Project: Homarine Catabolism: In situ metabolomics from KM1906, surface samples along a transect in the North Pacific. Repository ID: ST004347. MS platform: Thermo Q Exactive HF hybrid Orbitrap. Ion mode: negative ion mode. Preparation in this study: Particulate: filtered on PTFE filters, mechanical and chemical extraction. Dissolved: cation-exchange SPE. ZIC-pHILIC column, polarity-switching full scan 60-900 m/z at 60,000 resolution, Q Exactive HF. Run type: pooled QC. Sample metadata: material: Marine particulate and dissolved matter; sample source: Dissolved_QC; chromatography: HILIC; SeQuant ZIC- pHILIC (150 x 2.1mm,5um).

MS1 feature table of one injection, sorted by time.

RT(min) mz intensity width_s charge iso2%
18.37 90.009 1.5e5 7 - -
18.37 362.822 1.5e5 11 - -
18.37 215.083 6.6e4 7 - -
18.38 340.840 2.1e5 11 - -
18.38 186.078 1.6e5 4 - -
18.38 147.067 1.1e5 9 - -
18.38 187.062 1.1e5 8 - -
18.38 125.035 7.9e4 7 - -
18.38 189.078 7.9e4 17 - -
18.38 172.969 7.3e4 7 - -
18.38 94.029 6.8e4 11 - -
18.38 152.046 5.2e4 6 - -
18.38 87.008 5.1e4 13 - -
18.40 137.035 8.1e4 13 - -
18.40 85.028 7.6e4 65 - -
18.40 140.978 6.5e4 7 - -
18.40 96.008 6.3e4 12 - -
18.41 92.024 2.4e5 10 - -
18.41 66.009 2.1e5 7 - -
18.41 163.062 2.1e5 10 - -
18.41 86.024 1.7e5 10 - -
18.41 82.029 1.7e5 10 - -
18.41 81.045 1.6e5 6 - -
18.41 95.024 1.5e5 11 - -
18.41 107.024 1.4e5 7 - -
18.41 175.062 1.4e5 10 - -
18.41 98.024 1.3e5 10 - -
18.41 108.019 1.2e5 6 - -
18.41 162.067 9.7e4 6 - -
18.41 138.066 9.0e4 7 - -
18.41 111.019 7.9e4 28 - -
18.41 72.008 7.9e4 12 - -
18.41 97.040 7.6e4 17 - -
18.41 123.019 7.1e4 8 - -
18.41 200.986 7.0e4 11 - -
18.43 61.002 2.3e5 7 - -
18.43 227.017 1.0e5 16 - -
18.43 114.019 6.3e4 18 - -
18.43 124.002 6.0e4 6 - -
18.43 151.039 4.9e4 13 - -
18.44 212.018 1.4e5 10 - -
18.44 165.019 6.8e4 5 - -
18.46 146.097 6.9e4 67 - -
18.46 95.975 5.4e4 10 - -
18.48 268.925 7.9e4 23 - -
18.48 184.937 6.8e4 7 - -
18.49 358.881 7.2e4 6 - -
18.49 216.921 6.0e4 8 - -
18.51 420.855 5.5e4 9 - -
18.52 103.998 7.6e4 29 - -
18.52 103.039 5.0e4 8 - -
18.55 177.078 5.6e4 8 - -
18.57 148.051 2.5e5 5 - -
18.57 163.062 1.9e5 6 - -
18.57 150.066 1.3e5 7 - -
18.57 175.062 1.2e5 5 - -
18.57 157.051 1.0e5 11 - -
18.57 212.016 1.0e5 7 - -
18.58 89.023 7.8e4 86 - -
18.60 196.936 6.5e4 8 - -
18.60 120.971 6.5e4 50 - -
18.60 206.950 6.2e4 10 - -
18.60 150.937 5.4e4 14 - -
18.61 138.066 7.5e4 8 - -
18.66 114.933 6.4e4 73 - -
18.68 212.240 1.2e5 16 - -
18.68 292.892 8.5e4 41 - -
18.68 88.003 5.0e4 14 - -
18.71 212.019 1.1e5 6 - -
18.71 196.935 5.0e4 7 - -
18.72 74.993 9.6e4 61 - -
18.72 498.831 7.0e4 8 - -
18.74 310.902 1.5e5 36 - -
18.75 206.163 5.5e4 8 - -
18.75 215.082 4.9e4 6 - -
18.77 407.903 4.3e4 13 - -
18.79 184.937 6.5e4 27 - -
18.80 174.962 5.3e4 26 - -
18.80 165.019 4.8e4 8 - -
18.82 82.040 8.6e4 13 - -
18.82 172.970 8.1e4 9 - -
18.82 220.936 5.4e4 30 - -
18.83 233.924 8.6e4 65 - -
18.86 93.008 8.5e4 10 - -
18.86 121.040 7.5e4 10 - -
18.86 138.066 6.1e4 10 - -
18.86 215.083 6.1e4 8 - -
18.88 91.021 2.6e5 18 - -
18.88 61.037 6.4e4 10 - -
18.88 103.998 6.1e4 8 - -
18.88 146.024 4.2e4 8 - -
18.90 206.950 6.0e4 18 - -
18.90 312.902 4.0e4 8 - -
18.91 145.051 2.7e5 9 - -
18.91 131.035 1.4e5 8 - -
18.91 122.035 1.3e5 12 - -
18.91 108.019 1.1e5 8 - -
18.91 107.024 1.1e5 11 - -
18.91 125.035 1.0e5 8 - -
18.91 130.040 1.0e5 8 - -
18.91 90.009 9.4e4 11 - -
18.91 124.051 9.0e4 15 - -
18.91 177.078 8.7e4 11 - -
18.91 133.051 8.3e4 11 - -
18.91 175.062 8.3e4 11 - -
18.91 189.078 7.3e4 10 - -
18.93 380.863 6.0e4 12 - -
18.93 95.975 5.6e4 13 - -
18.94 187.062 5.8e4 8 - -
18.97 124.041 3.2e4 6 - -
18.99 420.855 8.7e4 10 - -
19.04 276.932 8.1e4 21 - -
19.05 63.961 4.9e4 7 - -
19.08 78.958 7.6e4 32 - -
19.11 254.920 8.9e4 35 - -
19.11 196.935 7.5e4 40 - -
19.11 283.630 7.3e4 16 - -
19.11 112.998 7.0e4 6 - -
19.11 82.960 5.4e4 12 - -
19.11 520.811 5.0e4 17 - -
19.13 212.240 1.2e5 10 - -
19.14 227.013 8.9e4 29 - -
19.14 237.124 7.5e4 7 - -
19.14 93.020 4.5e4 8 - -
19.16 122.035 1.1e5 9 - -
19.16 300.904 9.5e4 29 - -
19.16 133.051 8.5e4 16 - -
19.18 212.018 1.4e5 62 - -
19.18 102.055 5.0e4 7 - -
19.21 194.939 2.6e5 199 - -
19.21 227.009 9.7e4 26 - -
19.21 87.008 8.2e4 25 - -
19.21 215.083 6.4e4 13 - -
19.22 107.024 2.2e5 8 - -
19.22 134.035 2.1e5 6 - -
19.22 163.062 2.1e5 6 - -
19.22 120.056 2.0e5 11 - -
19.22 110.035 1.9e5 14 - -
19.22 105.045 1.8e5 12 - -
19.22 111.055 1.5e5 8 - -
19.22 150.067 1.4e5 12 - -
19.22 82.040 1.3e5 10 - -
19.22 175.062 1.2e5 9 - -
19.22 124.051 1.1e5 6 - -
19.22 97.040 1.1e5 13 - -
19.22 125.035 1.1e5 9 - -
19.22 99.019 9.7e4 14 - -
19.22 121.040 9.5e4 16 - -
19.22 171.067 9.1e4 16 - -
19.22 108.019 8.8e4 7 - -
19.22 90.009 8.7e4 14 - -
19.22 96.008 7.3e4 5 - -
19.22 172.970 6.9e4 24 - -
19.22 147.067 6.2e4 13 - -
19.22 94.029 6.2e4 11 - -
19.24 134.960 5.5e4 5 - -
19.25 85.028 6.2e4 31 - -
19.25 200.986 5.1e4 6 - -
19.27 87.019 4.5e4 6 - -
19.28 498.830 7.5e4 10 - -
19.30 112.998 6.6e4 14 - -
19.30 256.915 4.9e4 4 - -
19.31 151.039 5.0e4 10 - -
19.31 158.016 5.0e4 6 - -
19.36 246.930 9.6e4 30 - -
19.36 234.921 6.0e4 13 - -
19.38 235.122 5.1e4 11 - -
19.39 212.131 1.2e5 7 - -
19.42 174.954 2.3e5 173 - -
19.42 436.828 8.2e4 11 - -
19.42 146.097 8.0e4 6 - -
19.44 88.003 5.1e4 6 - -
19.45 174.962 5.3e4 23 - -
19.45 211.067 5.2e4 6 - -
19.45 124.063 4.5e4 21 - -
19.48 237.124 6.6e4 18 - -
19.48 150.937 5.2e4 21 - -
19.50 215.083 4.4e4 8 - -
19.51 172.970 8.0e4 7 - -
19.53 227.009 9.3e4 11 - -
19.53 235.121 6.3e4 5 - -
19.53 244.906 5.9e4 21 - -
19.53 96.987 5.4e4 6 - -
19.55 163.062 2.6e5 4 - -
19.55 66.009 2.5e5 7 - -
19.55 150.066 1.8e5 5 - -
19.55 123.055 1.6e5 7 - -
19.55 110.035 1.6e5 8 - -
19.55 157.051 1.5e5 7 - -
19.55 97.040 1.3e5 7 - -
19.55 212.131 1.3e5 7 - -
19.55 111.055 1.3e5 16 - -
19.55 175.062 1.2e5 18 - -
19.55 108.019 1.2e5 9 - -
19.55 149.046 9.9e4 11 - -
19.55 125.035 9.4e4 16 - -
19.58 61.115 1.6e5 57 - -
19.58 96.008 7.5e4 18 - -
19.58 498.830 5.2e4 6 - -
19.61 298.914 1.5e5 120 - -
19.61 313.931 1.1e5 19 - -
19.61 400.868 4.9e4 6 - -
19.62 165.019 6.6e4 6 - -
19.62 146.097 4.5e4 6 - -
19.64 310.878 6.4e4 19 - -
19.64 234.921 4.9e4 7 - -
19.68 87.008 8.6e4 60 - -
19.68 204.088 6.0e4 14 - -
19.70 135.035 7.7e4 106 - -
19.70 112.985 6.3e4 12 - -
19.70 206.950 6.3e4 33 - -
19.70 202.074 5.8e4 7 - -
19.72 136.051 1.9e5 11 - -
19.72 159.067 8.9e4 21 - -
19.72 162.067 8.9e4 8 - -
19.72 138.066 8.2e4 19 - -
19.72 114.019 7.7e4 14 - -
19.72 189.078 7.1e4 13 - -
19.72 119.024 4.8e4 6 - -
19.75 260.874 6.2e4 17 - -
19.76 154.959 5.4e4 23 - -
19.78 227.012 7.7e4 13 - -
19.78 398.873 6.3e4 31 - -
19.79 256.237 7.4e4 56 - -
19.79 103.998 7.3e4 18 - -
19.79 215.082 4.9e4 6 - -
19.79 133.040 4.2e4 9 - -
19.81 63.961 6.6e4 23 - -
19.81 174.962 5.2e4 18 - -
19.82 233.924 8.6e4 46 - -
19.84 78.958 7.1e4 42 - -
19.84 196.935 5.8e4 6 - -
19.84 276.932 5.1e4 18 - -
19.85 320.896 1.1e5 112 - -
19.85 436.827 5.7e4 7 - -
19.85 215.082 5.3e4 11 - -
19.87 520.808 5.1e4 9 - -
19.90 212.240 1.5e5 15 - -
19.92 143.071 5.4e4 30 - -
19.92 234.921 4.9e4 7 - -
19.95 178.934 6.2e4 12 - -
19.98 131.035 2.1e5 6 - -
19.98 130.040 1.9e5 6 - -
19.98 61.115 1.8e5 25 - -
19.98 118.040 1.5e5 6 - -
19.98 212.016 1.1e5 12 - -
19.98 118.941 9.4e4 23 - -
19.99 81.045 2.6e5 5 - -
19.99 107.024 2.5e5 5 - -
19.99 120.056 2.5e5 6 - -
19.99 98.024 2.2e5 7 - -
19.99 171.067 2.1e5 5 - -
19.99 105.045 2.1e5 7 - -
19.99 97.040 2.0e5 5 - -
19.99 110.035 2.0e5 4 - -
19.99 150.066 2.0e5 7 - -
19.99 121.040 2.0e5 6 - -
19.99 175.062 2.0e5 6 - -
19.99 159.067 2.0e5 6 - -
19.99 108.019 1.9e5 6 - -
19.99 125.035 1.9e5 6 - -
19.99 157.051 1.8e5 6 - -
19.99 162.067 1.7e5 4 - -
19.99 123.055 1.6e5 6 - -
19.99 82.040 1.6e5 6 - -
19.99 138.066 1.6e5 8 - -
19.99 137.035 1.6e5 8 - -
19.99 124.051 1.5e5 5 - -
19.99 99.019 1.5e5 6 - -
19.99 90.009 1.4e5 9 - -
19.99 186.078 1.4e5 7 - -
19.99 147.067 1.3e5 6 - -
19.99 111.019 1.3e5 5 - -
19.99 113.035 1.2e5 6 - -
19.99 189.078 1.2e5 13 - -
19.99 96.008 1.2e5 16 - -
19.99 177.078 1.1e5 13 - -
19.99 85.028 7.5e4 36 - -
19.99 72.008 5.2e4 8 - -
20.02 114.933 5.4e4 10 - -
20.04 358.881 7.9e4 89 - -
20.06 459.327 5.6e4 12 - -
20.07 61.998 2.4e5 212 - -
20.07 392.864 1.4e5 29 - -
20.07 227.010 9.8e4 64 - -
20.07 215.081 9.1e4 10 - -
20.07 63.961 7.4e4 7 - -
20.07 93.019 7.1e4 9 - -
20.07 322.886 5.4e4 12 - -
20.07 140.977 5.2e4 27 - -
20.07 124.040 4.0e4 5 - -
20.09 103.998 5.7e4 6 - -
20.10 292.892 7.9e4 56 - -
20.12 140.965 1.1e5 37 - -
20.12 146.097 7.7e4 19 - -
20.12 119.024 7.6e4 13 - -
20.12 61.036 7.3e4 15 - -
20.13 212.132 1.4e5 59 - -
20.13 61.037 7.9e4 16 - -
20.16 212.016 1.4e5 12 - -
20.16 134.960 4.4e4 29 - -
20.18 129.055 8.0e4 46 - -
20.18 358.881 6.3e4 18 - -
20.18 520.809 5.4e4 6 - -
20.19 118.008 6.2e4 21 - -
20.19 150.937 5.1e4 9 - -
20.21 268.925 9.1e4 88 - -
20.21 135.035 7.5e4 54 - -
20.21 376.861 6.5e4 13 - -
20.21 88.003 6.4e4 12 - -
20.22 99.019 8.5e4 17 - -
20.22 89.023 7.5e4 63 - -
20.22 140.977 5.5e4 13 - -
20.24 148.051 2.1e5 8 - -
20.24 125.035 6.1e4 8 - -
20.24 407.902 5.5e4 8 - -
20.24 146.035 4.8e4 6 - -
20.26 107.024 2.3e5 5 - -
20.26 131.036 1.6e5 7 - -
20.26 97.040 1.5e5 13 - -
20.26 108.019 1.5e5 6 - -
20.26 147.067 1.1e5 18 - -
20.26 171.139 1.0e5 43 - -
20.26 112.985 7.1e4 18 - -
20.26 165.019 6.6e4 13 - -
20.27 61.970 5.7e4 10 - -
20.29 260.874 8.2e4 15 - -
20.32 78.958 8.1e4 45 - -
20.32 154.959 5.9e4 7 - -
20.33 117.018 9.8e4 59 - -
20.36 212.018 1.3e5 10 - -
20.38 155.946 1.0e5 39 - -
20.38 94.029 6.5e4 16 - -
20.38 336.869 6.1e4 7 - -
20.39 198.954 8.5e4 56 - -
20.39 206.163 6.9e4 7 - -
20.41 90.009 1.2e5 12 - -
20.41 186.078 1.0e5 16 - -
20.44 174.962 7.2e4 6 - -
20.44 407.902 5.9e4 6 - -
20.44 420.855 4.8e4 7 - -
20.46 61.036 9.3e4 7 - -
20.49 85.028 7.5e4 83 - -
20.50 283.630 6.9e4 13 - -
20.50 61.037 5.9e4 8 - -
20.52 196.935 7.3e4 48 - -
20.52 215.083 5.3e4 18 - -
20.53 131.035 2.5e5 9 - -
20.53 122.035 2.2e5 8 - -
20.53 105.045 2.1e5 9 - -
20.53 120.056 2.1e5 15 - -
20.53 130.040 1.9e5 13 - -
20.53 187.062 1.1e5 11 - -
20.53 88.003 6.6e4 9 - -
20.56 436.827 9.5e4 42 - -
20.56 166.061 7.4e4 7 - -
20.56 177.078 7.2e4 12 - -
20.56 146.035 6.7e4 6 - -
20.56 459.327 6.5e4 7 - -
20.58 137.035 1.1e5 20 - -
20.58 96.008 5.6e4 16 - -
20.58 94.029 5.1e4 13 - -
20.59 114.019 8.3e4 17 - -
20.59 125.035 8.2e4 10 - -
20.59 111.055 6.6e4 5 - -
20.63 63.961 5.2e4 15 - -
20.63 150.937 4.8e4 6 - -
20.64 204.088 5.8e4 6 - -
20.66 358.881 7.2e4 19 - -
20.66 112.998 6.0e4 15 - -
20.67 112.985 6.6e4 20 - -
20.69 406.903 2.4e5 131 - -
20.69 165.019 5.3e4 23 - -
20.73 143.107 1.9e5 131 - -
20.73 336.868 5.9e4 6 - -
20.73 72.992 5.1e4 8 - -
20.73 61.027 4.7e4 9 - -
20.75 61.009 6.1e4 16 - -
20.76 206.950 5.3e4 19 - -
20.76 165.041 4.0e4 6 - -
20.76 123.996 3.7e4 7 - -
20.78 129.055 7.3e4 59 - -
20.78 100.039 4.4e4 20 - -
20.80 119.024 7.2e4 12 - -
20.80 173.046 5.4e4 17 - -
20.80 166.062 5.2e4 6 - -
20.80 127.050 4.5e4 6 - -
20.81 332.897 6.9e4 17 - -
20.81 124.065 3.5e4 6 - -
20.83 138.019 8.7e4 20 - -
20.83 140.046 7.7e4 14 - -
20.83 190.073 5.6e4 11 - -
20.84 256.237 1.1e5 27 - -
20.86 118.941 7.7e4 34 - -
20.86 249.970 5.2e4 9 - -
20.87 246.930 8.4e4 39 - -
20.87 118.008 7.4e4 69 - -
20.87 143.071 5.8e4 31 - -
20.89 459.327 6.0e4 6 - -
20.90 398.874 5.1e4 13 - -
